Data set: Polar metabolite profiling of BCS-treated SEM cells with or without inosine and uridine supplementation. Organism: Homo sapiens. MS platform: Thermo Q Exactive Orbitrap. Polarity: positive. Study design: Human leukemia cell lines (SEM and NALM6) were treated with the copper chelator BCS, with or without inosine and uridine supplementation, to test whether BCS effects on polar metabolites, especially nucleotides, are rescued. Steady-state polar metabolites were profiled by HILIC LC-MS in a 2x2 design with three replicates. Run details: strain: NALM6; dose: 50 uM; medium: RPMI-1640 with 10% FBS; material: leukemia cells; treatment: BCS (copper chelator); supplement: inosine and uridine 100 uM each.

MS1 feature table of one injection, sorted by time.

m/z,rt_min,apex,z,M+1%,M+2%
464.092,6.25,1.4e5,-,-,-
114.128,6.25,1.1e5,-,-,-
542.960,6.25,1.1e5,-,-,-
157.061,6.27,5.9e5,-,-,-
167.081,6.27,4.0e5,-,-,-
184.060,6.27,1.9e5,-,-,-
227.066,6.27,1.9e5,-,-,-
277.055,6.27,1.8e5,-,-,-
121.064,6.27,1.5e5,-,-,-
304.066,6.27,1.3e5,-,-,-
273.107,6.27,1.3e5,-,-,-
187.108,6.29,6.9e5,-,-,-
538.004,6.29,5.2e5,1,28,-
304.149,6.29,2.9e5,-,-,-
244.081,6.29,2.2e5,-,-,-
158.045,6.29,1.8e5,-,-,-
324.092,6.29,1.6e5,-,-,-
201.039,6.29,1.3e5,-,-,-
71.012,6.29,1.3e5,-,-,-
179.064,6.29,1.1e5,-,-,-
139.050,6.31,9.9e5,-,-,-
463.088,6.31,7.2e5,-,-,-
217.082,6.31,6.8e5,-,-,-
319.063,6.31,6.7e5,-,-,-
261.144,6.31,5.4e5,-,-,-
263.088,6.31,3.7e5,-,-,-
190.107,6.31,3.3e5,-,-,-
128.034,6.31,2.6e5,-,-,-
244.094,6.31,2.5e5,-,-,-
245.076,6.31,2.4e5,-,-,-
158.027,6.31,2.2e5,-,-,-
485.070,6.31,2.1e5,-,-,-
213.087,6.31,2.1e5,-,-,-
447.055,6.31,2.1e5,-,-,-
480.115,6.31,2.0e5,-,-,-
452.135,6.31,1.9e5,-,-,-
146.027,6.31,1.8e5,-,-,-
228.098,6.31,1.8e5,-,-,-
230.113,6.31,1.8e5,-,-,-
229.082,6.31,1.7e5,-,-,-
178.134,6.31,1.7e5,-,-,-
187.071,6.31,1.7e5,-,-,-
137.060,6.31,1.4e5,-,-,-
164.092,6.31,1.2e5,-,-,-
190.071,6.31,1.2e5,-,-,-
137.079,6.33,7.3e5,-,-,-
384.152,6.33,7.2e5,1,17,-
233.065,6.33,5.9e5,-,-,-
441.102,6.33,3.8e5,-,-,-
344.133,6.33,3.2e5,-,-,-
256.092,6.33,2.9e5,-,-,-
263.186,6.33,2.5e5,-,-,-
87.044,6.33,2.2e5,-,-,-
174.076,6.33,2.2e5,-,-,-
347.097,6.33,2.1e5,-,-,-
277.102,6.33,2.1e5,-,-,-
533.131,6.33,1.9e5,-,-,-
462.091,6.33,1.9e5,-,-,-
423.092,6.33,1.8e5,-,-,-
272.076,6.33,1.4e5,-,-,-
302.086,6.33,1.4e5,-,-,-
152.034,6.33,1.2e5,-,-,-
188.101,6.34,9.9e5,-,-,-
289.072,6.34,8.9e5,-,-,-
116.038,6.34,7.8e5,-,-,-
156.074,6.34,6.5e5,-,-,-
171.076,6.34,4.7e5,-,-,-
149.044,6.34,4.3e5,-,-,-
555.112,6.34,4.0e5,-,-,-
113.023,6.34,3.8e5,-,-,-
183.029,6.34,3.6e5,-,-,-
201.087,6.34,2.9e5,-,-,-
271.061,6.34,2.7e5,-,-,-
194.102,6.34,2.6e5,-,-,-
91.054,6.34,2.6e5,-,-,-
127.050,6.34,2.1e5,-,-,-
435.207,6.34,2.0e5,-,-,-
424.108,6.34,1.8e5,-,-,-
199.060,6.34,1.5e5,-,-,-
183.078,6.34,1.4e5,-,-,-
95.049,6.34,1.1e5,-,-,-
321.128,6.36,1.1e6,1,14,-
127.076,6.36,7.5e5,-,-,-
116.105,6.36,7.0e5,-,-,-
141.018,6.36,4.2e5,-,-,-
103.039,6.36,3.8e5,-,-,-
301.031,6.36,3.3e5,-,-,-
274.103,6.36,3.1e5,-,-,-
85.028,6.36,3.0e5,-,-,-
155.034,6.36,2.6e5,-,-,-
173.044,6.36,2.3e5,-,-,-
390.138,6.36,2.1e5,-,-,-
377.088,6.36,1.9e5,-,-,-
73.028,6.36,1.8e5,-,-,-
129.065,6.36,1.6e5,-,-,-
395.995,6.36,1.5e5,-,-,-
242.066,6.36,1.5e5,-,-,-
117.077,6.36,1.4e5,-,-,-
187.180,6.36,1.3e5,-,-,-
168.065,6.36,1.1e5,-,-,-
